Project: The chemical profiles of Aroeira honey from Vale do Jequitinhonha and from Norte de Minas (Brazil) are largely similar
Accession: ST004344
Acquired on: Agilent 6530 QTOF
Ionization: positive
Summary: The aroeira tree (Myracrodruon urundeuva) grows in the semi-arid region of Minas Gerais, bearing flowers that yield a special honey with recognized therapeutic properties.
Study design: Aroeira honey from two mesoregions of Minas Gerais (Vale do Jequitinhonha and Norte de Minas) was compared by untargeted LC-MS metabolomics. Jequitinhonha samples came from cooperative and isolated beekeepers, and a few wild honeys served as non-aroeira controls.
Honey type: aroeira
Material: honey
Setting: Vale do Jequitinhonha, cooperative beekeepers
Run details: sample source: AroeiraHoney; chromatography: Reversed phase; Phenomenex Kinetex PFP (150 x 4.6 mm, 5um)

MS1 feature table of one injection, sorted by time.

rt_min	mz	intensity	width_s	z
3.88	341.266	9.9e2	11	-
3.90	113.034	1.8e3	9	-
3.90	141.958	1.2e3	9	-
3.90	115.039	1.2e3	9	-
3.90	371.316	1.2e3	15	-
3.90	250.085	1.0e3	3	-
3.92	325.272	1.0e3	7	-
3.92	193.929	1.0e3	4	-
3.96	275.108	1.2e3	2	-
3.96	180.975	1.1e3	9	-
3.97	109.944	2.1e3	6	-
3.97	137.047	2.1e3	7	-
3.97	125.928	1.4e3	7	-
3.98	117.934	9.6e2	9	-
3.99	232.133	3.1e3	15	-
3.99	107.070	1.4e3	5	-
4.00	141.004	1.3e3	6	-
4.00	126.950	1.1e3	4	-
4.01	121.028	2.3e3	8	-
4.01	169.010	1.1e3	4	-
4.02	111.045	1.3e3	26	-
4.03	163.041	1.2e3	2	-
4.03	271.264	1.2e3	5	-
4.03	273.182	1.1e3	5	-
4.03	142.904	1.1e3	4	-
4.03	106.973	9.8e2	25	-
4.04	265.026	1.7e3	8	-
4.04	105.034	1.3e3	3	-
4.04	140.984	1.0e3	5	-
4.05	133.065	1.0e3	5	-
4.06	137.963	1.2e3	9	-
4.06	110.070	1.9e3	14	-
4.08	407.119	1.0e3	9	-
4.09	166.958	1.4e3	10	-
4.10	250.087	1.2e3	26	-
4.11	167.034	2.0e3	18	-
4.11	265.024	1.7e3	11	-
4.11	114.948	1.1e3	9	-
4.12	245.073	1.1e3	3	-
4.12	236.150	9.7e2	13	-
4.14	109.945	2.3e3	4	-
4.14	115.932	1.2e3	9	-
4.14	371.318	1.0e3	15	-
4.15	122.097	2.1e3	5	-
4.15	157.008	1.4e3	6	-
4.15	107.086	9.9e2	8	-
4.15	179.070	9.8e2	10	-
4.16	353.306	1.3e3	7	-
4.16	102.945	1.2e3	9	-
4.16	193.930	1.1e3	13	-
4.16	241.031	1.0e3	7	-
4.16	300.146	1.0e3	5	-
4.17	140.959	1.6e3	4	-
4.17	113.034	1.8e3	6	-
4.17	204.058	1.1e3	21	-
4.17	273.185	1.0e3	12	-
4.19	282.135	1.1e3	9	-
4.20	142.906	1.3e3	7	-
4.20	141.002	1.3e3	9	-
4.20	315.160	1.1e3	4	-
4.21	138.964	2.9e3	65	-
4.22	170.997	1.4e3	12	-
4.22	132.002	9.9e2	7	-
4.23	316.994	1.2e3	32	-
4.23	326.125	3.4e3	8	-
4.24	156.981	2.4e3	8	-
4.26	126.950	1.4e3	20	-
4.26	145.052	1.1e3	4	-
4.28	179.071	9.7e2	3	-
4.28	100.957	1.5e3	9	-
4.29	122.054	1.2e3	7	-
4.30	297.239	1.3e3	6	-
4.31	109.944	2.5e3	3	-
4.31	125.928	1.2e3	5	-
4.31	107.070	1.0e3	16	-
4.32	122.097	2.1e3	5	-
4.32	106.973	1.0e3	17	-
4.33	193.931	1.1e3	6	-
4.34	120.909	9.9e2	9	-
4.34	134.942	9.7e2	25	-
4.36	392.289	1.1e3	6	-
4.37	353.302	1.3e3	12	-
4.38	126.967	9.7e2	11	-
4.39	365.106	1.4e3	9	-
4.39	141.002	1.3e3	6	-
4.39	309.125	1.1e3	7	-
4.39	114.065	9.9e2	9	-
4.40	300.142	1.2e3	4	-
4.40	125.024	1.0e3	7	-
4.41	110.071	1.7e3	14	-
4.41	282.134	1.4e3	10	-
4.41	115.041	1.0e3	9	-
4.49	152.981	1.2e3	26	-
4.49	365.104	1.1e3	2	-
4.50	277.147	1.8e3	3	-
4.50	132.102	1.5e3	12	-
4.50	129.055	1.1e3	34	-
4.50	216.122	9.8e2	12	-
4.51	121.030	2.0e3	12	-
4.51	174.991	1.3e3	11	-
